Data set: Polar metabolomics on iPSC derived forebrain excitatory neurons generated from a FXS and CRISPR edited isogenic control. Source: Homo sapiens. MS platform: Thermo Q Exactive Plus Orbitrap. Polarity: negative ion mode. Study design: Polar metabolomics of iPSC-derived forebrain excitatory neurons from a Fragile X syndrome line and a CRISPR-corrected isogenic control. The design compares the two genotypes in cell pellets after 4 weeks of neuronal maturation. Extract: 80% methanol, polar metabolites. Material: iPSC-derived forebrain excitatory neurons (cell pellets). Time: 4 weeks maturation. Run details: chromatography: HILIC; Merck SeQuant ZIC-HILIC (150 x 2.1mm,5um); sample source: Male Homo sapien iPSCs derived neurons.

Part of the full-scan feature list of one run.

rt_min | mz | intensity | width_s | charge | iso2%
1.98 | 671.466 | 1.3e5 | 19 | 1 | -
1.98 | 287.106 | 1.2e5 | 7 | - | -
1.98 | 307.192 | 1.1e5 | 7 | - | -
1.98 | 336.327 | 1.1e5 | 10 | - | -
1.98 | 243.116 | 9.5e4 | 7 | - | -
1.98 | 295.228 | 9.4e4 | 16 | - | -
1.98 | 699.497 | 7.9e4 | 10 | - | -
1.98 | 283.229 | 7.2e4 | 7 | - | -
1.98 | 395.244 | 6.1e4 | 13 | - | -
1.98 | 383.280 | 5.7e4 | 11 | - | -
1.98 | 697.482 | 5.5e4 | 11 | 1 | -
1.98 | 397.260 | 5.5e4 | 11 | - | -
1.98 | 695.466 | 4.0e4 | 7 | - | -
1.98 | 409.260 | 3.9e4 | 13 | - | -
1.98 | 453.286 | 3.8e4 | 9 | - | -
2.00 | 846.587 | 2.5e5 | 17 | 1 | -
2.00 | 842.556 | 2.2e5 | 13 | 1 | -
2.00 | 673.482 | 2.2e5 | 20 | 1 | -
2.00 | 239.201 | 1.8e5 | 10 | - | -
2.00 | 822.582 | 1.4e5 | 29 | - | -
2.00 | 311.223 | 1.3e5 | 10 | - | -
2.00 | 249.078 | 1.2e5 | 10 | - | -
2.00 | 744.555 | 1.1e5 | 23 | - | -
2.00 | 305.189 | 1.0e5 | 9 | - | -
2.00 | 307.204 | 7.6e4 | 7 | - | -
2.00 | 163.112 | 7.1e4 | 6 | - | -
2.00 | 95.060 | 7.0e4 | 6 | - | -
2.00 | 425.292 | 6.6e4 | 9 | - | -
2.00 | 355.249 | 6.0e4 | 13 | - | -
2.00 | 367.249 | 5.9e4 | 10 | - | -
2.00 | 333.280 | 5.2e4 | 11 | - | -
2.00 | 351.218 | 5.2e4 | 7 | - | -
2.00 | 381.229 | 5.0e4 | 14 | - | -
2.00 | 369.228 | 4.7e4 | 7 | - | -
2.00 | 285.243 | 4.4e4 | 10 | - | -
2.00 | 327.164 | 4.4e4 | 10 | - | -
2.00 | 290.116 | 4.3e4 | 7 | - | -
2.00 | 353.270 | 4.3e4 | 9 | - | -
2.00 | 399.275 | 4.2e4 | 6 | - | -
2.00 | 355.285 | 4.1e4 | 10 | - | -
